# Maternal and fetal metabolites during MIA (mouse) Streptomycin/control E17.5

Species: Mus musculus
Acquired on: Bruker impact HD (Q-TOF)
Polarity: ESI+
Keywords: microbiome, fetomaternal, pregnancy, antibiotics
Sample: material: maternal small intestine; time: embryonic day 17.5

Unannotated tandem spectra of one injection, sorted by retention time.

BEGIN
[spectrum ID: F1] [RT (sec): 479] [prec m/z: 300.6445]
228.9795 <100>
154.9412 <99>
136.9337 <94>
190.9613 <82>
88.0395 <71>
118.9165 <60>
184.0767 <46>
246.9857 <42>
240.0977 <33>
247.2418 <28>
88.0260 <28>
274.2502 <25>
83.0839 <24>
269.8291 <24>
210.9717 <24>
264.9984 <22>
298.0019 <21>
172.9580 <21>
END

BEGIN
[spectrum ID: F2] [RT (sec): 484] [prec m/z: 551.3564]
551.3568 <100>
548.2922 <17>
549.3000 <8>
461.2643 <4>
341.3039 <2>
443.2452 <2>
120.9656 <2>
523.2882 <1>
465.2515 <1>
466.2444 <1>
142.0594 <1>
498.2462 <1>
285.9668 <1>
548.4024 <1>
195.0040 <1>
199.0862 <1>
388.9938 <1>
539.6660 <1>
END

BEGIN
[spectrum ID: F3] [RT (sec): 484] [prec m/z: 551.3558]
551.3566 <100>
548.2960 <12>
549.3018 <6>
341.3078 <4>
443.2520 <2>
465.2439 <2>
461.2665 <2>
462.2604 <1>
207.9957 <1>
342.3123 <1>
186.0864 <1>
343.3026 <1>
425.2188 <1>
536.9987 <1>
287.1436 <1>
548.3595 <1>
466.2609 <1>
115.9681 <1>
END

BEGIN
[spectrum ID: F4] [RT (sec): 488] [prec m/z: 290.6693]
172.9333 <100>
184.0737 <67>
124.9983 <61>
167.0520 <56>
150.0395 <55>
190.9615 <52>
263.1553 <52>
281.8520 <52>
112.9904 <47>
216.9792 <47>
258.0208 <44>
131.0039 <41>
158.0405 <41>
259.0385 <41>
276.0139 <41>
239.1010 <39>
224.1071 <33>
240.1019 <33>
END

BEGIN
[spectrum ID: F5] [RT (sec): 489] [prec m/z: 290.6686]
104.1064 <100>
256.0085 <72>
167.0473 <58>
181.9666 <53>
184.0710 <53>
227.1357 <53>
86.0981 <45>
210.0388 <45>
282.1442 <45>
83.0836 <43>
112.9916 <43>
131.0024 <43>
272.8060 <43>
283.9662 <43>
149.0137 <42>
270.9638 <42>
125.0007 <40>
244.0218 <40>
END

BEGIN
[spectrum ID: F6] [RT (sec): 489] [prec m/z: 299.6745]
299.6749 <100>
291.1627 <35>
240.0963 <27>
184.0716 <24>
131.0010 <21>
285.2429 <14>
228.9831 <14>
276.8241 <13>
281.8906 <13>
273.0020 <13>
291.1219 <13>
246.9826 <13>
163.0697 <12>
174.0231 <12>
118.9184 <11>
149.0115 <11>
274.7719 <11>
154.9422 <11>
END

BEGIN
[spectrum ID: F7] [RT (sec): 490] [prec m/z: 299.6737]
299.6747 <100>
291.1688 <43>
184.0714 <28>
282.1635 <21>
228.9811 <15>
290.8921 <14>
104.1096 <14>
281.8297 <14>
276.0521 <13>
137.1264 <12>
81.0709 <10>
272.7997 <10>
254.9968 <9>
111.1090 <9>
283.8308 <9>
293.3279 <8>
195.1728 <8>
139.1418 <8>
END

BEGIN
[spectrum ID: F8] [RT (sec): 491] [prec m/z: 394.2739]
394.2720 <100>
335.1910 <12>
175.1483 <11>
339.2193 <11>
262.2336 <10>
169.0276 <8>
288.0489 <7>
265.0175 <7>
307.1909 <7>
105.0637 <7>
173.1372 <7>
320.3675 <7>
369.0279 <7>
95.0898 <6>
268.1222 <6>
153.9896 <6>
181.0166 <6>
189.1347 <6>
END

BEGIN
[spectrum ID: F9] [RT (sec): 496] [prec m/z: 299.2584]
299.2606 <100>
153.1282 <11>
154.9421 <10>
97.1004 <10>
137.1326 <8>
144.9599 <8>
141.1321 <7>
206.9908 <7>
240.1712 <7>
282.2458 <7>
81.0720 <6>
273.7890 <6>
279.2412 <6>
83.0846 <6>
150.9343 <6>
286.0220 <6>
229.9796 <5>
241.1152 <5>
END

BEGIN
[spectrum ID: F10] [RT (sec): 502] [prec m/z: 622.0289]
622.0298 <100>
540.0081 <14>
477.9800 <11>
558.0220 <9>
619.3567 <8>
285.9568 <6>
247.9353 <6>
291.9394 <5>
395.9780 <5>
165.0909 <4>
393.9578 <4>
492.0792 <4>
620.4580 <4>
188.0567 <4>
265.9472 <4>
255.8234 <4>
283.0197 <4>
165.0246 <4>
END

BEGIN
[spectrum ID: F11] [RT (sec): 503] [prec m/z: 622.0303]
622.0300 <100>
540.0067 <15>
289.9465 <6>
393.9841 <4>
267.9371 <4>
449.8850 <4>
620.4136 <4>
274.0943 <4>
478.9943 <4>
555.9756 <3>
558.0049 <3>
619.3649 <3>
309.9576 <3>
619.2673 <3>
321.2618 <3>
247.9399 <3>
293.2164 <3>
333.9518 <3>
END

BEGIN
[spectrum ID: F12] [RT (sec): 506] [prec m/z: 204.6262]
193.1173 <100>
149.0116 <32>
131.0006 <21>
202.1224 <17>
167.0207 <13>
194.1221 <13>
97.1004 <12>
83.0842 <12>
150.0160 <9>
193.0544 <8>
95.0833 <6>
96.0894 <6>
123.1196 <6>
86.9746 <6>
121.1021 <6>
109.1004 <5>
184.1138 <5>
100.9891 <5>
END

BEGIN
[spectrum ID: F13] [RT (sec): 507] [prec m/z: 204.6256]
193.1160 <100>
149.0129 <31>
131.0045 <19>
202.1255 <19>
167.0229 <18>
81.0687 <7>
83.0865 <6>
135.1148 <5>
112.9879 <4>
111.1175 <4>
END

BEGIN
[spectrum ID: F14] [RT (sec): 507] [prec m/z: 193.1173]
193.1185 <100>
149.0118 <48>
153.1336 <37>
129.9588 <36>
167.0251 <35>
184.1044 <33>
139.1498 <30>
163.9777 <27>
168.9806 <27>
170.9704 <26>
81.0677 <24>
131.0005 <20>
132.0044 <20>
111.0840 <19>
137.1281 <18>
174.0506 <18>
175.0732 <18>
94.9456 <17>
END

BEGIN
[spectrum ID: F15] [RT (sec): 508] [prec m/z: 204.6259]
193.1187 <100>
167.0231 <43>
131.0014 <33>
149.0122 <31>
202.1216 <13>
184.1115 <9>
194.1213 <6>
121.0993 <6>
95.0861 <5>
123.1146 <5>
164.2022 <4>
END

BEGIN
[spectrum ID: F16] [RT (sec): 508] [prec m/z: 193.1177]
193.1199 <100>
149.0132 <22>
131.0095 <17>
167.0221 <16>
127.1135 <14>
81.0599 <12>
97.1000 <12>
99.0819 <11>
130.9688 <11>
132.9149 <11>
179.9750 <11>
121.0805 <10>
135.1167 <10>
184.1141 <10>
107.0872 <9>
175.1113 <9>
170.9739 <8>
135.0452 <8>
END

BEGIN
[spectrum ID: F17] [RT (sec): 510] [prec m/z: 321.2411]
321.2442 <100>
305.2430 <12>
292.0912 <10>
201.1214 <8>
281.8250 <8>
83.0892 <6>
318.9440 <5>
198.0383 <5>
282.0364 <5>
285.1291 <5>
293.2480 <5>
228.9809 <5>
229.9778 <5>
266.9746 <5>
240.0968 <4>
296.9601 <4>
319.1372 <4>
76.0523 <4>
END

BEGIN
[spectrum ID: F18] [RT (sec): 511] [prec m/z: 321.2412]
321.2447 <100>
266.9633 <13>
319.2247 <9>
238.9223 <9>
279.0997 <9>
289.0788 <8>
166.0856 <8>
237.8964 <7>
319.2665 <7>
276.9777 <7>
303.1443 <7>
98.9872 <6>
207.0495 <6>
186.8844 <6>
237.0210 <6>
265.0627 <6>
190.0549 <5>
297.9290 <5>
END

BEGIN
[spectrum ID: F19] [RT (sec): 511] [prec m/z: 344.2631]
344.2622 <100>
240.2702 <13>
93.0720 <10>
336.4122 <10>
163.0758 <7>
298.2643 <7>
311.1927 <7>
223.0654 <7>
180.9963 <6>
263.0670 <6>
124.1248 <6>
284.1736 <6>
264.2633 <6>
342.2591 <6>
225.0642 <6>
265.2681 <5>
214.8652 <5>
283.2672 <5>
END

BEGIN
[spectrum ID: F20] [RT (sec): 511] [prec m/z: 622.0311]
622.0262 <100>
540.0021 <13>
620.4425 <6>
245.9366 <5>
309.1784 <5>
619.4423 <4>
477.9922 <4>
522.9570 <4>
457.9845 <3>
544.7041 <3>
620.3722 <3>
263.9478 <3>
293.1919 <3>
306.1451 <3>
291.9427 <3>
322.2691 <3>
337.2160 <3>
329.2007 <3>
END

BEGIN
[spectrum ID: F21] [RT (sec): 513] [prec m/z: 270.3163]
270.3191 <100>
135.1225 <14>
264.9442 <14>
249.1841 <13>
176.9717 <12>
212.1409 <11>
188.0545 <10>
167.9546 <9>
90.0913 <8>
84.0884 <8>
139.9267 <8>
80.9434 <8>
158.9310 <8>
211.0925 <8>
212.9253 <7>
219.2084 <7>
185.1307 <6>
237.2229 <6>
END

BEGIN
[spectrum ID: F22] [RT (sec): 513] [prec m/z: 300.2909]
300.2904 <100>
221.1203 <9>
115.0774 <9>
166.9778 <8>
184.0718 <8>
193.1678 <8>
223.7966 <8>
276.9420 <7>
90.0515 <7>
222.1154 <7>
83.0850 <7>
291.9296 <7>
111.1213 <6>
137.1389 <6>
155.1439 <6>
233.0290 <6>
281.2443 <6>
184.8846 <6>
END

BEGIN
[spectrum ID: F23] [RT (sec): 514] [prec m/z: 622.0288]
622.0306 <100>
540.0083 <17>
290.9275 <8>
619.4467 <6>
431.7943 <4>
189.0073 <4>
557.9947 <4>
329.9604 <3>
373.9681 <3>
478.9721 <3>
367.1999 <3>
267.9373 <3>
352.9344 <3>
477.9841 <3>
619.3722 <3>
620.3730 <3>
287.9489 <3>
393.9735 <3>
END

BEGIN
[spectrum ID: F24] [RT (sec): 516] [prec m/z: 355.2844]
355.2821 <100>
263.2376 <34>
245.2247 <19>
277.2136 <14>
121.0995 <12>
161.1301 <12>
123.1190 <12>
337.2769 <11>
265.9573 <10>
296.6855 <9>
253.1600 <9>
264.2397 <9>
278.0876 <8>
109.1002 <8>
246.2359 <8>
346.0926 <7>
175.1458 <7>
134.1084 <7>
END

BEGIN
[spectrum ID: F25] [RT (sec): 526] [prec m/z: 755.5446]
401.2675 <100>
377.2670 <33>
402.2719 <22>
386.2578 <20>
398.2605 <11>
575.3995 <10>
575.9005 <9>
386.7620 <9>
378.2715 <6>
563.4000 <6>
398.7608 <5>
209.1208 <5>
563.9044 <4>
343.1949 <4>
END

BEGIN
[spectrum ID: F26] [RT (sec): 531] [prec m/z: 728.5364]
377.2676 <100>
374.2595 <26>
551.3977 <19>
378.2709 <15>
551.9010 <15>
374.7626 <12>
337.2050 <6>
552.4017 <6>
END

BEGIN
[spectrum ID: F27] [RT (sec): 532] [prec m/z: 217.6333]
206.1263 <100>
149.0125 <56>
197.1192 <44>
215.1335 <22>
106.0714 <19>
198.1188 <17>
98.9709 <15>
95.0814 <13>
190.0411 <13>
81.0713 <13>
131.0042 <12>
109.1027 <10>
147.1221 <10>
167.0210 <10>
173.1355 <10>
135.1151 <10>
134.1046 <9>
160.9212 <8>
END

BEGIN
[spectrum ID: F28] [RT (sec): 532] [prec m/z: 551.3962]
374.2608 <100>
374.7602 <46>
551.3997 <16>
549.4677 <10>
337.1991 <10>
548.4722 <9>
355.2158 <8>
536.9894 <8>
338.2075 <7>
375.2663 <7>
113.0984 <7>
243.1400 <6>
206.1297 <5>
394.7712 <5>
514.0323 <5>
133.0501 <5>
548.4125 <5>
130.9963 <5>
END

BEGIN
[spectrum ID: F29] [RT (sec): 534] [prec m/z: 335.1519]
335.1527 <100>
333.1536 <48>
189.0061 <40>
225.0437 <29>
174.9913 <23>
227.0627 <19>
157.0177 <18>
164.9954 <17>
155.0013 <17>
279.0871 <16>
140.9835 <16>
213.0163 <16>
243.0537 <15>
183.0351 <14>
185.0482 <14>
185.0156 <13>
166.9884 <13>
281.1020 <13>
END

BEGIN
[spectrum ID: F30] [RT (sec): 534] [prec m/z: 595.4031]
335.1890 <100>
317.1794 <62>
336.1901 <17>
318.1847 <15>
END

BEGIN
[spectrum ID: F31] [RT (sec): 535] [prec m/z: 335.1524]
335.1528 <100>
333.1515 <39>
189.0036 <29>
279.0879 <28>
174.9898 <22>
155.0027 <20>
225.0470 <19>
215.0257 <17>
199.0059 <13>
217.0195 <12>
167.0392 <12>
211.0254 <11>
317.1854 <11>
205.0157 <11>
185.0011 <11>
281.0795 <11>
132.9957 <10>
227.0407 <10>
END

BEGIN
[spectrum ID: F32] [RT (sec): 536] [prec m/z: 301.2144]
301.2109 <100>
282.2754 <21>
272.2952 <16>
200.9541 <12>
255.3082 <10>
211.9478 <8>
227.0887 <8>
205.1561 <8>
274.2853 <7>
259.1006 <6>
200.0560 <6>
225.1655 <6>
184.9496 <6>
295.2990 <6>
178.1741 <5>
233.0676 <5>
297.1665 <5>
236.9698 <5>
END

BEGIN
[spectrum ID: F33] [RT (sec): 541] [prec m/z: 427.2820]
427.2797 <100>
184.0746 <20>
77.8983 <19>
384.2589 <12>
393.2319 <12>
325.1142 <12>
162.9500 <11>
267.2403 <10>
362.3848 <9>
378.7554 <9>
402.2243 <9>
366.2791 <9>
406.1579 <9>
85.0274 <9>
178.9250 <9>
199.0648 <9>
216.9378 <9>
343.8684 <9>
END

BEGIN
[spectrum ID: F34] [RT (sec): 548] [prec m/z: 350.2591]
350.2608 <100>
264.2682 <33>
184.0741 <24>
343.7799 <20>
131.0023 <19>
331.2152 <18>
112.0254 <14>
231.1446 <13>
343.2915 <13>
327.1601 <13>
329.1639 <12>
223.0436 <11>
329.1994 <11>
331.2894 <10>
328.1652 <10>
313.2750 <10>
311.1587 <8>
149.0110 <8>
END

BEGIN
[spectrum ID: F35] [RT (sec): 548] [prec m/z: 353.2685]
353.2673 <100>
184.0747 <41>
264.2706 <29>
329.1614 <24>
189.0057 <10>
330.1825 <9>
329.1976 <6>
351.2554 <6>
142.9986 <6>
328.1677 <6>
331.1549 <5>
256.2615 <5>
293.1749 <5>
95.0807 <5>
203.0208 <5>
167.0165 <5>
131.0958 <4>
205.0127 <4>
END

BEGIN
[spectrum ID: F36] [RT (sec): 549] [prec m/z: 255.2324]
237.2220 <100>
219.2111 <63>
255.2341 <59>
97.0656 <17>
167.1448 <17>
143.1060 <16>
153.1303 <16>
97.1001 <15>
83.0856 <13>
238.2271 <13>
157.1230 <13>
95.0846 <12>
125.0957 <12>
177.1599 <12>
81.0699 <12>
123.1156 <11>
239.2359 <11>
135.1186 <11>
END

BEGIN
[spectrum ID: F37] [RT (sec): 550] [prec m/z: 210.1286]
210.1275 <100>
167.0245 <40>
131.0020 <36>
177.1158 <21>
137.1306 <18>
121.1003 <15>
143.0576 <15>
79.0556 <14>
186.0378 <14>
174.1109 <13>
85.0998 <13>
152.0758 <13>
201.1194 <13>
125.0430 <12>
111.1176 <11>
131.9636 <11>
188.1208 <11>
167.0008 <11>
END

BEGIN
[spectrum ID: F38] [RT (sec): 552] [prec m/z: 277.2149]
277.2159 <100>
254.9587 <10>
164.1495 <9>
255.1440 <9>
109.1007 <7>
120.0778 <6>
210.1266 <6>
134.9872 <6>
231.0592 <6>
157.9756 <6>
238.9165 <6>
267.1718 <5>
240.0973 <4>
275.2785 <4>
END

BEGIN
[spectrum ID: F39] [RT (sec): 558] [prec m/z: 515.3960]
350.2592 <100>
350.7621 <34>
331.2133 <16>
515.3980 <12>
349.2400 <11>
231.1468 <10>
313.2062 <10>
351.2606 <8>
370.7704 <7>
349.7432 <7>
367.1941 <7>
223.0491 <5>
387.2407 <5>
112.0290 <5>
359.2609 <4>
405.2544 <4>
END

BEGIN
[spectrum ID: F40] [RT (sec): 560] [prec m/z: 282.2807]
282.2817 <100>
167.1446 <13>
153.1270 <13>
263.2367 <11>
247.2438 <11>
141.1319 <10>
93.0703 <10>
245.2317 <10>
265.2561 <9>
96.0873 <8>
97.0722 <8>
155.1041 <8>
155.0379 <7>
219.1141 <7>
97.1040 <7>
129.0897 <7>
240.0570 <7>
111.1193 <7>
END

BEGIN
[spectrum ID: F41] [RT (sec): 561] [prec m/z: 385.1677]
265.2531 <100>
253.1359 <98>
259.0427 <64>
363.2686 <61>
254.1358 <58>
315.1116 <55>
339.2224 <54>
383.2864 <50>
383.1684 <46>
208.9933 <45>
363.7737 <42>
273.0624 <39>
383.2709 <38>
343.1866 <36>
163.1512 <35>
237.7671 <34>
109.0997 <34>
195.0686 <34>
END

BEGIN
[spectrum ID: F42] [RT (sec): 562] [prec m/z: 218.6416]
207.1335 <100>
131.0018 <69>
95.0876 <52>
167.0221 <43>
149.0132 <42>
109.1034 <15>
149.0467 <12>
168.0311 <12>
151.0504 <11>
185.0811 <11>
149.1353 <9>
136.1212 <8>
209.1304 <8>
97.0989 <8>
208.1345 <8>
207.0903 <7>
165.1671 <7>
215.7824 <7>
END

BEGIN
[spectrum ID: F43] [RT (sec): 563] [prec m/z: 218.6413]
149.0139 <100>
207.1349 <93>
167.0244 <71>
216.1430 <50>
130.9973 <29>
136.1208 <27>
198.1334 <20>
95.0777 <17>
217.1037 <17>
161.0627 <11>
93.0180 <11>
176.9499 <10>
121.1061 <10>
123.1143 <10>
135.9673 <10>
136.0003 <10>
196.1852 <10>
111.1185 <9>
END

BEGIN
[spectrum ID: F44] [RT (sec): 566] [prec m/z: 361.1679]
359.1670 <100>
229.0344 <77>
166.9997 <63>
140.9850 <60>
211.0277 <44>
223.0237 <44>
243.0523 <43>
185.0126 <40>
264.0655 <38>
199.0253 <37>
169.0142 <36>
189.0035 <35>
183.0065 <34>
263.0623 <34>
201.0040 <33>
225.0263 <33>
241.0364 <33>
147.0119 <33>
END

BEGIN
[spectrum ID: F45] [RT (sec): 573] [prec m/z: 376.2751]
376.2767 <100>
339.2222 <45>
265.2545 <30>
339.2890 <18>
357.2318 <16>
357.3035 <12>
97.1002 <8>
340.2237 <8>
321.2102 <6>
247.2414 <6>
244.1484 <5>
149.0131 <5>
358.2372 <5>
266.2533 <5>
112.0283 <5>
223.0461 <5>
207.1323 <4>
109.0997 <4>
END

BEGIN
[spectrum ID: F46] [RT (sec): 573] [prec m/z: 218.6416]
207.1322 <100>
131.0019 <63>
149.0107 <56>
167.0249 <35>
216.1395 <33>
185.0336 <12>
120.0845 <10>
167.1168 <10>
208.0901 <10>
163.1459 <9>
168.0225 <8>
171.0197 <8>
119.0034 <8>
207.2658 <7>
190.0423 <7>
198.1273 <7>
121.0179 <7>
136.1227 <7>
END

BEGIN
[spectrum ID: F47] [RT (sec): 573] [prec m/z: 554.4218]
376.2745 <100>
376.7761 <41>
554.4214 <29>
339.2219 <24>
244.1538 <10>
377.2772 <9>
357.2343 <8>
321.2095 <4>
END

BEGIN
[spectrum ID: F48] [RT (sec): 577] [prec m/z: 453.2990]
341.3040 <100>
169.0266 <77>
113.0010 <21>
435.2844 <20>
342.3021 <15>
436.2906 <11>
187.0370 <10>
109.0985 <7>
95.0888 <5>
85.0997 <5>
END

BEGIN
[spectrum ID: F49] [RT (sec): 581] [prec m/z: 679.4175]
679.4191 <100>
184.0750 <56>
677.4032 <4>
219.1727 <3>
323.1859 <3>
511.9257 <3>
185.0774 <3>
527.4155 <3>
351.3128 <2>
400.3004 <2>
525.3652 <2>
269.2517 <2>
446.3159 <2>
END

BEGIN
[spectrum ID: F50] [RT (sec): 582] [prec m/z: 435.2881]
169.0270 <100>
112.9995 <25>
435.2820 <18>
337.2068 <5>
337.1845 <5>
267.2854 <4>
END

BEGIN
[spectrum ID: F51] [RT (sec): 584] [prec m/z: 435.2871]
169.0255 <100>
113.0008 <35>
435.2861 <15>
403.3132 <8>
402.7770 <7>
325.1259 <6>
363.1773 <6>
433.2792 <6>
382.7308 <5>
255.2328 <5>
304.9794 <5>
375.1573 <5>
85.0989 <5>
363.2476 <5>
168.9827 <4>
208.0695 <4>
232.8402 <4>
END

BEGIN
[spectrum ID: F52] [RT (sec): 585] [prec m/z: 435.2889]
169.0273 <100>
113.0003 <25>
435.2843 <19>
126.9742 <9>
168.9984 <8>
332.1608 <7>
149.0214 <7>
170.0280 <6>
277.8094 <6>
375.4445 <6>
212.9315 <6>
402.0342 <6>
359.8155 <5>
272.8671 <5>
432.8315 <5>
141.1599 <5>
325.2084 <5>
330.0482 <5>
END

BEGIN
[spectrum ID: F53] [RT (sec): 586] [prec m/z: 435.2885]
169.0273 <100>
112.9976 <23>
435.2882 <17>
167.1813 <9>
169.0060 <8>
180.9757 <7>
139.9762 <7>
331.1803 <6>
412.8477 <6>
433.2945 <6>
380.2087 <6>
412.7662 <6>
362.8136 <6>
386.7743 <6>
429.1315 <6>
125.1295 <5>
215.0255 <5>
80.9478 <5>
END

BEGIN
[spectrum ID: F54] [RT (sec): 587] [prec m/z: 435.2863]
169.0279 <100>
112.9987 <12>
267.2448 <12>
433.2862 <12>
170.0267 <12>
218.9832 <10>
184.0698 <9>
352.0785 <9>
401.8283 <9>
261.9399 <8>
268.8561 <8>
345.1863 <8>
154.9791 <8>
239.0665 <8>
356.8605 <8>
367.1335 <8>
178.8954 <7>
316.1655 <7>
END

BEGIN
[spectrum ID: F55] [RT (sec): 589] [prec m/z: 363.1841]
363.1863 <100>
189.0062 <31>
229.0369 <30>
157.0141 <19>
267.0674 <17>
145.1189 <17>
209.0832 <17>
167.0091 <15>
165.0016 <15>
209.0141 <15>
185.0072 <15>
131.0093 <14>
203.0173 <14>
267.0942 <14>
361.1872 <13>
136.0388 <12>
187.1263 <12>
197.0641 <12>
END

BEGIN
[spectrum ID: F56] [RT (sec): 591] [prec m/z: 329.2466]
329.2468 <100>
129.0689 <29>
149.1336 <23>
285.2177 <21>
131.0893 <20>
122.1015 <18>
141.0720 <18>
217.1880 <18>
150.9842 <15>
157.0997 <15>
182.1182 <15>
231.1773 <15>
303.2275 <15>
327.2190 <15>
156.9920 <15>
208.1420 <15>
112.9879 <14>
169.0999 <14>
END

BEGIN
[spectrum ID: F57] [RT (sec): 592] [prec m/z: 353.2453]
184.0716 <100>
264.2682 <75>
343.2867 <50>
353.2463 <49>
331.3141 <23>
185.0712 <20>
343.8063 <18>
256.2648 <18>
124.9988 <16>
351.2319 <15>
344.7786 <13>
117.0740 <13>
265.2754 <12>
196.1390 <10>
325.2024 <10>
219.0366 <9>
163.1489 <9>
266.2749 <9>
END

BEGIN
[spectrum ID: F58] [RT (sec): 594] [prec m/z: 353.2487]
184.0735 <100>
264.2677 <44>
331.3114 <24>
343.2875 <22>
331.2100 <13>
86.0922 <12>
139.1518 <9>
184.0260 <9>
353.2489 <8>
284.8167 <7>
121.0987 <7>
133.0977 <7>
185.0726 <7>
305.2586 <7>
344.6942 <7>
292.1431 <7>
178.9657 <6>
328.8411 <6>
END

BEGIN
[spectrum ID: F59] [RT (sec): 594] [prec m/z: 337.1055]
337.1038 <100>
193.2437 <15>
215.0135 <14>
316.2341 <13>
333.8649 <12>
335.1901 <11>
159.0489 <10>
149.1394 <9>
221.9371 <9>
290.8465 <9>
313.1994 <9>
170.9969 <9>
257.2460 <9>
289.2665 <9>
270.2509 <8>
306.8781 <8>
308.8948 <8>
236.8893 <7>
END

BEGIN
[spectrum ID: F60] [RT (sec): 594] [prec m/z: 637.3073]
637.3056 <100>
581.2463 <37>
337.0231 <35>
393.0883 <18>
582.2357 <16>
525.1811 <15>
581.2956 <9>
394.0918 <8>
147.1292 <7>
181.0322 <7>
634.4500 <7>
214.1101 <7>
509.8669 <7>
582.1934 <6>
349.2082 <6>
469.8133 <6>
414.8165 <6>
162.9987 <5>
END
